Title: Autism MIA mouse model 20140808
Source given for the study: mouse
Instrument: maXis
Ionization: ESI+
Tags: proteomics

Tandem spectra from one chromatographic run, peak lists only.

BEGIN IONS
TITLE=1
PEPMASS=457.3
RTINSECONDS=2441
115.8 15
121.0 22
122.1 17
141.8 56
144.6 31
170.1 20
171.0 14
174.9 15
233.2 19
250.5 16
393.3 19
413.3 17
413.4 14
425.8 22
454.8 22
455.1 31
455.2 16
455.3 26
455.4 16
457.3 100
457.4 100
457.5 17
END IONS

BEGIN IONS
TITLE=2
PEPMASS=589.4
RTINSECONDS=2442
227.0 30
270.3 25
296.7 31
298.3 28
307.3 44
321.1 32
422.3 36
432.3 31
469.3 25
480.2 24
520.4 24
521.5 25
533.1 28
553.3 24
573.4 26
586.4 25
586.5 34
587.4 25
587.4 41
587.5 25
589.3 35
589.4 100
END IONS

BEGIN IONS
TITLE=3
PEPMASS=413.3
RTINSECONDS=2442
149.1 28
212.1 26
230.1 28
238.9 27
256.2 27
274.1 30
274.2 38
285.2 26
301.1 29
320.3 46
329.2 32
371.2 26
372.0 30
375.2 37
397.3 32
399.3 33
410.2 33
410.3 27
411.3 27
413.1 28
413.2 26
413.3 100
END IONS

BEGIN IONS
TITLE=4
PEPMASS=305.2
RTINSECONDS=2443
51.7 13
65.1 14
73.7 16
108.5 15
171.0 16
212.2 30
215.1 13
220.2 13
224.2 14
242.0 12
282.0 13
284.3 13
292.1 15
302.0 13
303.1 12
303.2 14
303.2 15
305.2 54
305.2 13
305.2 100
305.3 52
305.3 23
END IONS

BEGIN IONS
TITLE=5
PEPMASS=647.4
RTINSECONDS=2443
159.0 16
227.0 19
227.2 16
255.2 16
309.0 14
378.9 15
435.2 17
453.2 15
460.4 17
514.1 14
518.3 15
526.8 18
542.3 15
552.8 16
584.7 18
599.7 20
603.7 15
643.7 18
644.1 14
644.4 15
645.4 29
647.4 100
END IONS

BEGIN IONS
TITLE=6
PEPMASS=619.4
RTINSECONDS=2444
115.1 38
119.1 30
153.1 31
161.6 31
162.9 33
248.2 36
266.0 31
269.2 30
285.1 30
352.9 36
472.2 30
553.2 30
553.3 39
554.3 41
561.3 26
576.2 26
615.4 34
616.4 27
617.4 49
617.5 70
619.0 47
619.4 100
END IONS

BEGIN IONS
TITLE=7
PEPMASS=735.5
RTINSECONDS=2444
175.0 25
198.0 24
227.0 58
294.9 24
305.2 28
320.2 24
430.9 25
449.3 24
561.3 24
579.7 30
600.4 24
636.9 30
700.4 31
716.4 28
731.5 28
731.8 25
732.0 24
732.4 31
733.5 33
735.3 26
735.5 100
735.5 35
END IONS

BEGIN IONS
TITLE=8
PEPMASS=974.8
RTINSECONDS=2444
56.3 35
227.0 100
266.0 29
299.2 41
362.9 53
363.9 35
432.9 41
434.9 37
498.9 41
521.3 38
523.3 34
554.3 35
654.6 36
702.8 35
707.6 29
743.0 29
767.7 33
906.8 52
916.9 42
972.6 38
974.7 45
974.8 30
END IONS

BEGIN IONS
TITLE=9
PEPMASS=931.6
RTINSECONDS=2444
159.0 35
227.0 100
361.3 31
372.2 33
405.2 32
430.9 44
453.1 38
520.4 33
566.9 28
616.8 31
647.8 31
664.3 28
709.8 28
724.3 32
732.3 40
854.6 33
868.7 29
890.0 30
928.6 29
929.1 32
929.6 29
931.6 69
END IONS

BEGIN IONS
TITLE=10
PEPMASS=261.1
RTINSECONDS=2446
69.5 24
77.5 4
95.1 25
128.3 15
149.0 39
169.1 20
171.1 20
194.2 32
219.0 24
221.1 29
222.1 22
223.9 17
230.1 27
259.1 21
261.1 100
END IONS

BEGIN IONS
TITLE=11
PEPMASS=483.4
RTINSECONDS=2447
97.4 44
117.1 45
133.1 100
175.0 53
185.1 50
207.1 48
227.2 49
251.2 59
272.3 67
297.1 50
352.4 45
373.2 49
414.3 47
451.5 44
457.6 47
465.4 44
480.3 45
481.3 50
481.3 53
481.5 52
483.3 50
483.4 83
END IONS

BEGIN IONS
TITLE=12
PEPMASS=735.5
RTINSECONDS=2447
118.1 25
159.0 26
174.1 26
227.0 48
327.2 26
360.2 27
387.3 42
430.9 27
465.2 27
472.9 26
562.9 29
572.9 26
585.4 27
600.1 26
668.9 31
669.4 25
681.0 25
691.7 26
731.5 32
732.4 31
733.5 50
735.5 100
END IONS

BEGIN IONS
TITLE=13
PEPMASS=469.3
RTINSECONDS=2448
130.0 11
171.0 9
225.5 11
227.0 13
266.0 23
270.0 10
285.5 10
287.1 11
301.3 10
331.8 12
368.3 10
373.2 9
409.2 10
451.4 12
466.4 10
466.5 16
467.3 12
467.4 15
467.4 10
469.3 10
469.3 100
469.4 15
END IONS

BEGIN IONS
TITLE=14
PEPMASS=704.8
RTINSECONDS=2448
113.2 6
134.8 5
227.0 21
257.2 6
267.1 7
295.1 6
356.3 6
362.9 7
413.3 6
430.9 11
526.3 6
551.3 7
564.4 6
572.3 7
620.4 6
636.4 6
641.0 6
702.7 6
702.8 6
704.5 6
704.6 6
704.8 100
END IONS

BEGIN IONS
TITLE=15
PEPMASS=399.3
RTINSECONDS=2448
152.4 10
190.6 10
199.1 11
206.1 13
237.0 13
245.4 10
254.1 10
259.9 13
261.9 12
263.1 12
272.2 13
302.2 12
305.2 13
355.3 10
357.3 10
379.3 10
381.3 10
396.3 12
397.4 10
399.2 10
399.3 100
399.4 15
END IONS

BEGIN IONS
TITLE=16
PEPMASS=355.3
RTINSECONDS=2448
109.6 9
138.3 8
144.4 10
168.2 10
176.0 12
204.1 10
205.2 8
218.9 9
295.1 10
302.3 10
310.3 9
313.3 9
314.3 8
315.2 10
326.5 10
328.2 10
331.3 16
332.3 9
338.3 8
353.3 18
355.3 100
355.4 11
END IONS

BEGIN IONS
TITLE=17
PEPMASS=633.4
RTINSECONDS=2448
107.0 25
159.0 58
161.0 20
226.3 20
226.9 100
239.5 23
267.0 25
280.2 21
288.9 25
339.1 19
347.2 20
362.9 71
402.8 22
430.9 54
463.3 22
497.4 25
567.2 21
631.4 30
631.4 39
631.5 22
633.4 68
633.4 90
END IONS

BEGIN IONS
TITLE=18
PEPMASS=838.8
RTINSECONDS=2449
81.6 39
159.0 100
216.9 38
227.0 85
234.5 38
255.1 44
260.9 37
287.0 35
362.9 45
430.9 36
553.3 42
553.3 39
566.9 62
568.9 38
627.8 39
634.9 36
702.0 46
702.9 93
752.8 42
808.0 43
833.1 36
835.5 35
END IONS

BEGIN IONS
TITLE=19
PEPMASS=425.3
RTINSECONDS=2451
67.1 14
69.4 12
133.1 26
149.0 28
149.1 13
151.0 12
167.1 20
183.1 13
288.9 16
290.2 13
310.5 14
311.1 13
319.2 15
330.9 12
353.1 12
355.3 13
366.2 13
386.3 12
405.3 13
417.6 12
423.4 15
425.3 100
END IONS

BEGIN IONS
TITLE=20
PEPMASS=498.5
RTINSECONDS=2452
47.3 16
113.1 13
227.0 100
228.0 16
255.2 18
255.4 13
270.2 54
271.2 20
294.9 15
298.3 60
298.3 13
299.3 32
316.3 24
362.9 31
410.2 14
467.3 14
495.4 13
495.6 16
496.3 13
496.5 16
496.6 15
498.4 13
END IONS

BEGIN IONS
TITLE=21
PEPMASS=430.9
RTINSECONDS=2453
98.2 15
108.2 14
131.8 15
151.0 14
151.4 14
159.0 21
161.0 15
166.0 14
186.4 16
200.9 13
226.9 100
228.0 30
245.0 17
312.3 14
329.2 13
363.3 13
413.3 14
420.7 17
428.2 17
428.3 13
429.3 18
429.3 28
END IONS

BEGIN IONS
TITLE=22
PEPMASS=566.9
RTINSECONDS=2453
159.0 19
163.0 20
227.0 100
233.1 25
270.2 30
271.2 24
294.9 29
298.3 41
327.2 20
362.9 79
430.9 68
497.4 36
498.4 48
499.4 19
523.3 19
534.3 21
548.7 21
564.4 19
564.6 21
565.3 32
567.0 20
567.2 20
END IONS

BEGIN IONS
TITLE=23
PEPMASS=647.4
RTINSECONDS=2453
67.9 22
198.0 16
213.9 16
227.0 18
255.2 15
266.0 15
288.9 15
294.9 15
334.2 17
398.9 16
400.9 19
435.2 18
444.9 15
534.9 16
540.4 15
590.4 16
644.4 27
644.9 19
645.4 19
645.5 17
645.5 21
647.4 100
END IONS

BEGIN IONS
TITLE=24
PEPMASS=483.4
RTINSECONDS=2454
116.0 33
132.1 33
147.0 35
191.3 38
207.1 46
208.8 40
211.0 42
233.5 39
298.1 37
325.2 34
330.6 34
408.8 34
417.3 37
441.4 35
465.4 79
466.4 44
481.3 100
481.3 35
481.4 62
481.4 39
483.3 72
483.7 41
END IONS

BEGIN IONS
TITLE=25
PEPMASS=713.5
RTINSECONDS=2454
159.0 22
203.1 27
227.0 39
238.9 24
239.1 24
311.3 24
341.7 26
413.3 27
435.3 26
437.3 30
461.3 26
503.5 23
622.9 34
672.8 22
693.1 30
709.5 23
710.2 30
710.5 23
710.6 26
711.6 24
711.8 31
713.5 100
END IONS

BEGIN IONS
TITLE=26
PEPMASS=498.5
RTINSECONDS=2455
67.8 16
90.4 13
91.0 17
91.1 12
123.3 15
159.0 14
159.0 13
227.0 100
270.2 60
271.2 19
271.3 19
277.9 14
287.2 13
298.3 70
299.3 12
300.3 13
347.2 13
362.9 41
363.9 13
457.4 12
498.4 19
498.4 25
END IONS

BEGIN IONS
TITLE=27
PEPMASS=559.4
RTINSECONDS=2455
149.0 33
205.1 33
280.9 38
287.2 33
288.9 28
312.9 28
354.9 29
363.3 32
391.3 28
398.0 30
405.3 34
520.2 32
556.4 30
556.4 34
556.8 30
557.3 42
557.3 29
557.4 95
557.4 49
557.4 32
559.4 100
559.5 48
END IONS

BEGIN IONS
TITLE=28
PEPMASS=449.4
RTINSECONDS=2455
97.9 19
141.2 20
151.2 25
159.0 25
175.0 18
213.1 26
232.2 25
239.5 19
242.9 31
244.9 22
252.1 22
300.2 23
338.1 18
370.2 27
379.3 20
381.3 25
382.3 19
408.2 16
443.0 17
446.3 30
449.3 29
449.4 100
END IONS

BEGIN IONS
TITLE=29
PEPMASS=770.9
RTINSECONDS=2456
66.7 31
159.0 50
160.0 55
215.8 36
227.0 100
244.9 28
255.1 36
255.2 29
299.3 31
430.9 61
431.2 30
498.9 64
500.9 40
588.9 37
634.9 34
634.9 52
700.0 29
702.9 45
703.9 32
708.3 33
727.8 34
769.0 29
END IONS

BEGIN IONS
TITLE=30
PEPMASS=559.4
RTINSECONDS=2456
53.7 15
102.1 17
130.2 16
133.1 19
141.7 16
216.9 30
245.0 18
308.9 15
346.0 15
402.3 17
425.3 15
446.9 15
462.4 17
488.9 16
493.1 21
493.7 17
525.3 15
553.8 16
557.3 19
557.4 20
557.4 31
559.4 100
END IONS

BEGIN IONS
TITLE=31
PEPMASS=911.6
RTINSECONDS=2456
227.0 100
268.3 30
371.2 30
397.2 31
441.2 28
465.2 28
467.3 38
471.5 28
483.2 28
566.9 60
579.9 30
671.5 30
679.3 29
690.3 32
711.4 30
770.8 35
856.9 33
874.0 39
908.6 34
909.6 50
911.3 34
911.6 84
END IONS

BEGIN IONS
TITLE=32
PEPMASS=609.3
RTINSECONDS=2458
151.1 26
197.1 26
201.0 33
218.9 27
225.0 28
266.0 26
273.1 25
301.2 28
307.8 31
308.9 27
351.2 32
362.9 31
430.9 30
469.9 34
498.1 29
499.0 28
516.3 35
606.9 36
607.4 31
607.7 41
609.3 100
609.5 29
END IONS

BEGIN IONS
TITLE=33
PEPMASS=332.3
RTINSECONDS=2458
119.1 13
130.0 12
142.0 10
187.9 14
195.1 17
198.0 13
226.9 18
229.2 15
230.9 11
240.3 16
241.3 15
266.0 13
266.0 16
275.1 21
278.2 12
286.7 14
318.7 22
330.4 16
332.1 15
332.2 11
332.3 100
332.4 10
END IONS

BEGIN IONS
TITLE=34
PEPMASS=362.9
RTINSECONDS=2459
65.6 19
117.1 21
151.5 22
155.2 23
159.0 56
181.1 17
184.1 17
186.1 21
198.0 24
209.0 16
226.9 71
317.2 18
359.3 17
360.2 15
360.4 30
360.8 17
361.2 21
361.3 16
361.4 19
361.4 19
363.0 15
363.3 100
END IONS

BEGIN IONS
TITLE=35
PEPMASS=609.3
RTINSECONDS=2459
76.8 19
122.8 16
227.0 17
233.1 20
311.3 21
340.2 18
373.2 19
376.2 18
378.9 18
406.9 19
437.8 19
446.1 21
537.9 21
546.3 18
573.8 17
586.0 23
602.0 19
605.4 17
606.4 28
606.9 19
607.6 17
609.3 100
END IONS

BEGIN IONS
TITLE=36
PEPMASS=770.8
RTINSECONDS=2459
159.0 30
221.1 30
227.0 100
255.2 29
256.6 35
294.9 29
343.2 29
343.3 35
362.9 51
400.9 30
427.4 33
472.9 34
498.9 74
499.9 41
536.1 33
566.9 36
658.1 33
700.4 36
702.9 42
723.1 32
767.5 38
768.9 45
END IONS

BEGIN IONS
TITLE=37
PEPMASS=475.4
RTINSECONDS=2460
97.1 22
121.0 26
133.0 28
137.0 44
153.0 36
165.1 24
171.0 37
241.1 25
254.3 27
266.0 25
401.2 21
405.2 21
413.9 24
438.3 24
457.4 21
472.3 23
472.3 22
473.3 28
473.3 46
473.4 23
475.3 21
475.4 100
END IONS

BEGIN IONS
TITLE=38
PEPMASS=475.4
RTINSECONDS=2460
111.7 27
121.0 32
137.0 32
139.0 31
153.0 34
171.0 36
179.7 40
262.1 28
264.9 33
294.6 31
320.3 34
392.3 29
393.3 28
457.4 34
458.3 29
473.3 49
473.4 43
473.8 28
475.3 28
475.3 28
475.4 100
475.5 57
END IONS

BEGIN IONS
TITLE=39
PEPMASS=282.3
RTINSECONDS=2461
55.2 36
112.1 34
114.1 28
123.1 34
130.0 31
149.1 26
149.1 21
156.1 22
177.2 28
180.5 27
185.2 24
187.0 29
205.2 22
213.0 22
215.4 26
217.1 19
245.2 21
248.3 29
259.2 34
265.2 31
282.1 28
282.3 100
END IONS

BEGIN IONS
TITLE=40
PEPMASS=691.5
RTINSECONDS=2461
183.1 27
298.9 24
305.2 25
311.3 28
321.9 22
339.3 24
351.2 22
371.0 23
535.4 23
554.2 24
554.3 30
578.0 22
586.9 22
600.0 21
621.4 28
638.9 21
655.4 21
658.4 26
669.1 22
687.6 21
689.5 22
691.5 100
END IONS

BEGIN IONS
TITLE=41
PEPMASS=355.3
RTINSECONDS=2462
111.1 8
136.4 10
139.7 9
140.1 9
140.8 7
143.1 8
215.4 7
221.0 8
227.0 7
227.2 11
235.0 8
289.1 8
295.2 7
305.2 7
316.9 9
317.2 7
334.0 8
334.3 8
343.2 7
352.3 9
353.3 10
355.3 100
END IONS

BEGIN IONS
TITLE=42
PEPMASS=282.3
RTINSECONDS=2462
59.7 46
97.2 48
107.1 43
121.1 77
123.1 46
138.0 53
151.1 55
154.4 40
155.7 49
156.1 38
182.1 38
183.6 45
207.2 44
247.2 60
259.7 46
260.2 42
265.2 73
266.3 41
280.2 39
280.3 40
282.2 44
282.3 100
END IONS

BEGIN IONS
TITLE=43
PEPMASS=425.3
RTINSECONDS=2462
133.0 56
134.1 29
149.0 67
150.1 42
151.2 22
159.0 20
167.1 41
171.0 22
187.1 27
258.0 20
288.9 24
289.3 31
290.9 26
298.3 22
311.3 20
323.2 25
329.2 23
354.3 22
381.2 33
421.0 31
423.4 30
425.3 100
END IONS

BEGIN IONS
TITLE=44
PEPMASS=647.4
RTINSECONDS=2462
109.5 19
119.1 21
135.0 24
152.1 20
217.1 21
227.0 38
227.2 35
239.2 29
241.2 23
246.6 24
289.9 20
362.9 21
504.9 21
551.3 23
556.8 19
579.3 26
599.4 19
627.5 28
629.1 24
644.4 23
645.5 40
647.4 100
END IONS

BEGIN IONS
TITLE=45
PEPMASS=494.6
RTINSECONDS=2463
97.0 27
111.3 25
141.1 26
149.0 25
227.0 60
254.1 29
254.2 25
255.2 42
270.2 94
281.9 29
283.3 27
288.9 28
298.3 100
298.3 25
352.3 24
362.9 34
383.7 24
426.4 24
460.4 28
492.3 27
494.6 70
494.6 45
END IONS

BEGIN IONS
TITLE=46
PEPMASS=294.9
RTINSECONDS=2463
50.8 16
81.2 22
103.0 31
126.2 30
133.1 39
133.3 23
159.0 100
185.1 42
186.0 28
212.0 29
225.1 23
226.9 68
234.1 30
240.2 34
252.2 27
279.0 23
293.1 42
295.1 11
295.2 13
END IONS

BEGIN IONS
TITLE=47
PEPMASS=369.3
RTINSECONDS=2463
123.1 22
141.1 100
146.4 23
147.1 26
174.1 22
197.1 37
231.2 32
279.2 23
325.3 26
327.3 32
331.0 32
338.2 28
344.1 25
355.1 27
356.3 30
367.2 35
367.2 26
369.1 26
369.3 70
369.3 26
369.4 26
369.4 24
END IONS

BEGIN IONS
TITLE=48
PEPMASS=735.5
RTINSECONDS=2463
159.0 30
174.2 25
205.1 30
221.1 32
273.7 27
281.1 30
298.3 28
325.2 33
416.3 25
455.3 25
556.8 29
561.3 26
581.3 32
600.4 33
689.5 27
692.8 26
702.4 35
733.0 25
733.5 56
735.5 100
735.5 78
735.6 25
END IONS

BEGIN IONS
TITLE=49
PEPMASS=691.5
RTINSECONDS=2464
163.1 16
177.1 14
198.0 17
226.9 26
230.1 16
281.0 14
355.9 14
412.9 16
420.2 16
486.4 14
503.7 18
520.4 16
533.3 14
540.9 15
563.5 16
650.8 16
658.9 14
685.0 14
688.6 14
689.8 15
691.4 18
691.5 100
END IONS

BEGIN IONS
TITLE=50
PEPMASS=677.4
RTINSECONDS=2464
100.0 34
133.0 60
135.0 39
143.1 36
196.2 34
214.2 38
227.2 33
228.0 31
270.2 36
291.0 34
368.2 31
379.3 34
411.1 34
541.0 31
573.2 31
607.3 31
607.4 32
629.1 36
675.4 62
677.3 33
677.5 100
677.8 36
END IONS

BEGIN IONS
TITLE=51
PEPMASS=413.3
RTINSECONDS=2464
163.0 10
207.1 11
213.1 14
220.2 14
243.5 11
294.0 12
300.2 15
305.2 9
305.3 10
306.1 10
318.2 12
320.3 10
339.2 15
347.0 12
347.3 12
377.3 14
395.3 12
410.3 12
410.4 10
411.2 45
411.4 10
413.3 100
END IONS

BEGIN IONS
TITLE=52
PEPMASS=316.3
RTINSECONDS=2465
99.8 25
135.0 14
151.0 36
158.7 38
174.0 21
216.9 23
237.2 18
252.3 24
272.2 30
277.2 19
284.2 24
289.2 12
294.0 35
296.3 24
300.1 43
303.2 23
314.2 48
314.3 36
316.1 25
316.2 21
316.3 27
316.3 100
END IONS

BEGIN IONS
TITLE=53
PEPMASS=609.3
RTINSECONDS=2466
201.2 19
253.0 20
265.2 19
267.0 21
321.3 20
355.3 24
371.2 19
375.8 21
382.0 20
402.3 20
422.3 21
451.4 19
467.3 20
513.8 20
573.3 19
574.3 21
606.4 29
606.7 19
607.4 62
607.7 27
609.3 100
609.4 20
END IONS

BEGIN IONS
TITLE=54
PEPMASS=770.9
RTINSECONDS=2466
151.5 35
227.0 100
264.7 37
271.0 32
294.3 39
294.9 31
299.2 36
354.9 38
362.9 54
363.0 34
430.9 39
466.6 32
470.8 35
546.5 32
566.9 49
634.9 50
703.9 33
705.6 32
723.4 38
768.3 35
768.5 32
770.7 32
END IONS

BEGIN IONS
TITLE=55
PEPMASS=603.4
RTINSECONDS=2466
119.1 23
121.0 33
130.0 36
219.2 27
222.2 28
241.2 29
289.2 25
311.3 31
399.2 24
469.9 35
532.3 47
536.6 24
584.7 34
589.0 24
599.3 26
600.4 68
600.9 87
601.4 87
601.4 58
603.4 100
603.5 28
603.6 25
END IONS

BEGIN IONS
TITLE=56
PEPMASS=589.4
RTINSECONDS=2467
181.1 32
189.1 35
194.4 31
227.0 35
270.2 54
292.3 40
298.3 83
359.2 31
366.9 31
391.4 32
416.4 32
453.2 36
483.4 32
520.4 78
521.5 35
525.0 40
536.1 37
570.0 40
585.9 31
587.4 32
589.4 63
589.4 100
END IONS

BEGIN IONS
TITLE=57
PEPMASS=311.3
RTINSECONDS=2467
79.2 30
139.5 20
141.1 35
174.1 26
186.7 29
213.3 15
223.9 26
227.0 10
233.0 30
244.9 14
262.1 12
270.1 28
272.1 32
280.1 20
291.2 18
294.2 27
298.1 29
309.1 100
309.2 29
309.3 23
311.3 91
311.5 9
END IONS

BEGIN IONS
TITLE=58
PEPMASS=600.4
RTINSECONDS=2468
56.5 16
97.7 20
104.1 18
120.1 18
188.1 21
227.0 32
243.2 19
260.7 19
278.8 17
285.9 18
295.0 19
387.8 17
401.2 18
423.2 17
499.4 16
511.4 16
531.2 17
531.3 80
532.3 28
532.4 18
597.9 24
600.4 100
END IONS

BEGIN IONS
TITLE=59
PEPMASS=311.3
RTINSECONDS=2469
79.2 21
85.9 10
97.7 15
105.8 8
108.0 17
110.2 2
140.7 22
154.7 18
174.9 20
190.0 17
216.1 14
242.9 16
243.6 22
245.1 20
272.3 19
287.7 17
309.1 28
309.2 21
309.3 12
311.1 19
311.3 100
311.3 25
END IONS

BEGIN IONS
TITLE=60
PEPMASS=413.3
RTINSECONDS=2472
76.8 8
99.2 8
100.2 10
111.1 8
137.5 9
189.0 9
220.2 11
225.2 12
230.9 10
297.2 10
299.1 9
345.2 10
345.3 8
347.5 11
347.9 10
353.1 9
372.0 9
377.3 9
411.2 39
411.3 9
413.1 9
413.3 100
END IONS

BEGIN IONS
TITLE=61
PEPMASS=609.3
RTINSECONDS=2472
68.1 24
135.0 22
159.0 39
219.1 25
226.9 26
283.3 24
337.2 22
361.7 24
430.9 21
433.3 21
472.2 23
472.9 29
473.3 21
513.9 22
531.9 21
574.9 29
585.0 23
606.4 35
606.9 27
607.4 38
607.4 33
609.3 100
END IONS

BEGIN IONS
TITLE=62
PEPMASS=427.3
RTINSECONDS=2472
99.0 30
116.1 27
134.1 31
135.0 37
143.3 29
149.0 100
159.0 73
167.1 32
215.5 36
220.9 28
227.0 83
244.3 30
288.9 27
318.3 30
346.9 31
354.2 36
362.9 27
384.4 27
424.3 34
425.3 27
427.3 80
427.4 30
END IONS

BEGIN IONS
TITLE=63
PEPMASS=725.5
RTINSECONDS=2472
134.0 25
227.0 100
256.3 28
498.9 31
587.3 29
591.4 28
610.0 25
634.4 27
641.4 29
687.2 42
688.4 32
692.0 27
697.4 28
698.8 39
721.5 61
722.3 28
722.5 32
722.6 35
723.4 30
723.5 28
724.0 27
725.5 99
END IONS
